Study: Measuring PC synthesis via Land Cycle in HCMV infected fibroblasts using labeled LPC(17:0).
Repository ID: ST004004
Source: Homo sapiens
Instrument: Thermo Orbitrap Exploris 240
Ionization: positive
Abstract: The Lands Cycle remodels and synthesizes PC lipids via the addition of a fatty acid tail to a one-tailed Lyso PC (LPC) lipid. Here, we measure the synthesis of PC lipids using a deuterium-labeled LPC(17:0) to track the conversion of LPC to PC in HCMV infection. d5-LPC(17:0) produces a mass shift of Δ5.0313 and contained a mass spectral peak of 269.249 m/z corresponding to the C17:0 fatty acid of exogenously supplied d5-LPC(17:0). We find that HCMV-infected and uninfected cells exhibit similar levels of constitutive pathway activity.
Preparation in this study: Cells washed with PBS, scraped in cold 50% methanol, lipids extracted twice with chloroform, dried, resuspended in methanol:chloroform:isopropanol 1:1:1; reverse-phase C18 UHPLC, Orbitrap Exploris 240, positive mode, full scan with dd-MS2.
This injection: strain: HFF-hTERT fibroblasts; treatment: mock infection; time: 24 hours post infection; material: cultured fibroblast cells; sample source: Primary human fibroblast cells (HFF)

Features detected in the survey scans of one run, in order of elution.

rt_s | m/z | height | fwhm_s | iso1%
337 | 791.596 | 2.7e5 | 3 | -
337 | 423.268 | 2.7e5 | 5 | -
337 | 767.635 | 2.6e5 | 3 | -
337 | 1080.917 | 2.5e5 | 3 | 77
337 | 428.279 | 2.5e5 | 5 | -
337 | 707.598 | 2.3e5 | 3 | -
337 | 783.611 | 2.2e5 | 3 | -
337 | 424.308 | 2.1e5 | 5 | -
337 | 763.564 | 2.0e5 | 3 | -
337 | 809.608 | 1.8e5 | 4 | -
337 | 511.255 | 1.8e5 | 4 | -
337 | 723.610 | 1.8e5 | 4 | -
337 | 801.575 | 1.8e5 | 3 | -
337 | 719.577 | 1.8e5 | 4 | -
337 | 327.326 | 1.7e5 | 4 | -
337 | 494.311 | 1.7e5 | 4 | -
337 | 465.250 | 1.6e5 | 5 | -
337 | 299.294 | 1.6e5 | 6 | -
337 | 441.338 | 1.5e5 | 4 | -
337 | 485.436 | 1.5e5 | 7 | -
337 | 439.256 | 1.5e5 | 6 | -
337 | 768.576 | 1.5e5 | 3 | -
337 | 808.612 | 1.4e5 | 3 | -
337 | 399.327 | 1.3e5 | 4 | -
337 | 429.319 | 1.3e5 | 5 | -
337 | 296.295 | 1.2e5 | 5 | -
337 | 824.713 | 1.2e5 | 3 | 59
337 | 852.725 | 1.2e5 | 4 | -
337 | 528.479 | 1.1e5 | 5 | -
337 | 443.389 | 1.1e5 | 5 | -
337 | 586.452 | 1.0e5 | 40 | -
337 | 502.447 | 1.0e5 | 7 | -
337 | 811.717 | 1.0e5 | 3 | -
337 | 504.443 | 9.9e4 | 5 | -
337 | 228.965 | 9.8e4 | 3 | -
337 | 420.349 | 9.6e4 | 4 | -
337 | 445.250 | 8.6e4 | 4 | -
337 | 602.447 | 7.1e4 | 11 | -
337 | 467.221 | 6.7e4 | 15 | -
337 | 548.201 | 6.1e4 | 5 | -
337 | 797.567 | 6.1e4 | 5 | -
338 | 449.285 | 3.2e5 | 5 | -
338 | 449.341 | 3.2e5 | 5 | -
338 | 421.309 | 3.1e5 | 5 | -
338 | 468.315 | 2.0e5 | 5 | -
338 | 472.285 | 1.6e5 | 4 | -
338 | 415.358 | 1.5e5 | 5 | -
338 | 367.336 | 1.5e5 | 5 | -
338 | 473.283 | 1.4e5 | 6 | -
338 | 517.289 | 1.3e5 | 6 | -
338 | 299.062 | 1.2e5 | 9 | -
338 | 539.478 | 1.1e5 | 2 | -
338 | 380.352 | 1.1e5 | 21 | -
338 | 458.420 | 9.3e4 | 11 | -
338 | 490.228 | 9.1e4 | 14 | -
338 | 533.237 | 8.9e4 | 4 | -
338 | 500.448 | 8.1e4 | 6 | -
338 | 516.293 | 8.1e4 | 5 | -
338 | 474.379 | 7.5e4 | 30 | -
338 | 568.191 | 6.3e4 | 6 | -
338 | 271.227 | 5.6e4 | 11 | -
339 | 718.501 | 2.4e5 | 8 | 40
339 | 816.640 | 2.2e5 | 3 | -
339 | 616.463 | 1.2e5 | 15 | -
339 | 578.418 | 9.6e4 | 8 | -
339 | 464.264 | 9.6e4 | 13 | -
339 | 540.535 | 7.8e4 | 6 | -
339 | 282.222 | 7.6e4 | 9 | -
340 | 702.213 | 1.9e5 | 7 | 52
340 | 750.527 | 1.9e5 | 6 | -
340 | 483.347 | 1.5e5 | 34 | -
340 | 907.259 | 5.8e4 | 3 | -
341 | 492.425 | 1.1e5 | 16 | -
341 | 440.302 | 6.0e4 | 11 | -
341 | 306.277 | 2.6e5 | 11 | 24
341 | 278.245 | 1.3e5 | 16 | -
341 | 772.613 | 1.2e5 | 4 | -
342 | 342.337 | 4.5e5 | 4 | 30
342 | 486.415 | 1.8e5 | 4 | 46
342 | 825.676 | 1.4e5 | 5 | 58
342 | 324.326 | 6.8e4 | 7 | -
342 | 1125.688 | 6.5e4 | 3 | -
342 | 437.324 | 6.1e4 | 17 | -
342 | 621.629 | 5.9e4 | 5 | -
343 | 385.295 | 1.8e5 | 4 | 26
343 | 407.277 | 1.8e5 | 4 | -
343 | 314.342 | 9.1e4 | 4 | -
343 | 725.515 | 6.7e4 | 14 | -
343 | 353.302 | 5.8e4 | 3 | -
344 | 728.588 | 9.3e4 | 3 | 44
345 | 423.323 | 3.7e5 | 4 | 33
345 | 441.355 | 2.6e5 | 3 | 19
345 | 883.718 | 1.4e5 | 4 | 45
345 | 419.373 | 8.4e4 | 3 | -
345 | 684.561 | 9.9e4 | 5 | -
346 | 336.326 | 1.2e5 | 7 | -
346 | 480.441 | 8.7e4 | 5 | -
346 | 494.360 | 6.7e4 | 6 | -
348 | 240.269 | 5.8e5 | 11 | 17
348 | 674.504 | 6.9e4 | 15 | -
349 | 417.274 | 2.7e5 | 8 | 23
349 | 383.316 | 9.1e4 | 4 | -
349 | 807.550 | 7.3e4 | 12 | -
349 | 412.319 | 6.2e4 | 9 | -
349 | 423.308 | 5.9e4 | 3 | -
350 | 496.413 | 9.3e4 | 6 | -
350 | 486.452 | 7.8e4 | 6 | -
351 | 564.402 | 9.7e4 | 4 | 31
351 | 586.384 | 6.9e4 | 3 | -
352 | 298.310 | 2.7e5 | 4 | 26
352 | 814.603 | 8.4e4 | 5 | 63
353 | 1169.714 | 5.7e5 | 3 | 49
353 | 464.373 | 5.4e5 | 5 | 26
353 | 798.587 | 5.3e5 | 4 | 56
353 | 435.322 | 3.8e5 | 6 | 25
353 | 266.284 | 3.5e5 | 12 | 17
353 | 1191.697 | 2.8e5 | 3 | -
353 | 261.148 | 2.1e5 | 7 | -
353 | 750.600 | 9.1e4 | 6 | 46
353 | 422.326 | 6.7e4 | 11 | -
353 | 436.343 | 6.3e4 | 26 | -
354 | 429.240 | 4.2e5 | 7 | 27
354 | 490.389 | 3.9e5 | 6 | 38
354 | 381.167 | 1.9e5 | 102 | -
354 | 722.532 | 1.5e5 | 5 | -
354 | 783.573 | 1.0e5 | 4 | -
354 | 536.165 | 9.5e4 | 44 | -
354 | 833.566 | 9.5e4 | 5 | 54
354 | 301.141 | 8.1e4 | 5 | -
354 | 625.236 | 7.0e4 | 11 | 57
354 | 1193.703 | 6.6e4 | 4 | -
354 | 831.573 | 6.4e4 | 9 | -
354 | 514.395 | 6.1e4 | 22 | -
354 | 835.237 | 5.5e4 | 16 | -
355 | 489.313 | 3.3e5 | 31 | -
355 | 1356.800 | 3.0e5 | 3 | 78
355 | 1378.782 | 2.7e5 | 3 | 78
355 | 491.457 | 2.3e5 | 3 | 39
355 | 476.394 | 2.3e5 | 6 | 24
355 | 393.297 | 1.9e5 | 4 | -
355 | 443.290 | 1.6e5 | 7 | 20
355 | 700.885 | 1.2e5 | 4 | 82
355 | 259.190 | 1.2e5 | 3 | -
355 | 1373.827 | 9.0e4 | 4 | -
355 | 420.368 | 6.4e4 | 4 | -
355 | 401.341 | 3.3e5 | 6 | 33
355 | 472.436 | 2.9e5 | 5 | 37
355 | 757.594 | 1.8e5 | 4 | 48
355 | 425.324 | 1.5e5 | 5 | -
355 | 746.532 | 1.1e5 | 17 | -
355 | 438.334 | 8.4e4 | 15 | -
355 | 383.331 | 8.2e4 | 6 | -
355 | 402.358 | 6.9e4 | 9 | -
355 | 423.323 | 6.0e4 | 3 | -
356 | 345.336 | 5.7e5 | 4 | 19
356 | 571.397 | 4.1e5 | 4 | 41
356 | 776.231 | 2.0e5 | 8 | 77
356 | 508.188 | 1.2e5 | 3 | -
356 | 369.352 | 1.2e5 | 5 | -
357 | 962.676 | 1.6e5 | 5 | 51
357 | 967.631 | 1.5e5 | 5 | 55
357 | 566.441 | 1.4e5 | 6 | -
357 | 607.328 | 7.9e4 | 4 | -
357 | 596.337 | 7.4e4 | 4 | -
357 | 795.666 | 6.3e4 | 3 | -
358 | 1197.683 | 4.3e5 | 4 | 74
358 | 599.346 | 2.2e5 | 4 | 66
358 | 1191.668 | 1.6e5 | 3 | -
358 | 1179.716 | 1.5e5 | 3 | -
358 | 1201.698 | 1.4e5 | 3 | 79
358 | 642.210 | 1.1e5 | 4 | -
358 | 610.336 | 1.0e5 | 3 | -
358 | 700.572 | 8.7e4 | 3 | -
358 | 660.489 | 8.5e4 | 20 | -
358 | 1219.709 | 8.3e4 | 3 | 90
358 | 528.411 | 8.1e4 | 44 | -
358 | 254.284 | 6.2e4 | 12 | -
359 | 628.551 | 7.2e5 | 6 | 44
359 | 600.519 | 5.7e5 | 6 | 42
359 | 953.704 | 2.8e5 | 5 | 58
359 | 541.446 | 1.8e5 | 6 | 49
359 | 585.483 | 1.5e5 | 6 | 38
359 | 631.415 | 1.1e5 | 6 | -
359 | 567.509 | 8.9e4 | 3 | -
359 | 1104.870 | 7.1e4 | 3 | -
359 | 762.563 | 5.6e4 | 9 | -
359 | 409.162 | 5.6e4 | 50 | -
359 | 425.362 | 5.4e5 | 7 | 24
359 | 579.402 | 5.3e5 | 6 | 38
359 | 911.479 | 2.3e5 | 5 | 59
359 | 790.558 | 2.2e5 | 19 | -
359 | 867.516 | 2.1e5 | 4 | 59
359 | 490.316 | 1.4e5 | 31 | 25
359 | 647.512 | 9.4e4 | 6 | -
359 | 386.272 | 6.3e4 | 11 | -
360 | 889.497 | 6.5e5 | 4 | 55
360 | 996.646 | 2.1e5 | 3 | 41
360 | 385.274 | 1.8e5 | 6 | -
360 | 640.551 | 1.7e5 | 7 | 51
360 | 393.334 | 1.0e5 | 3 | -
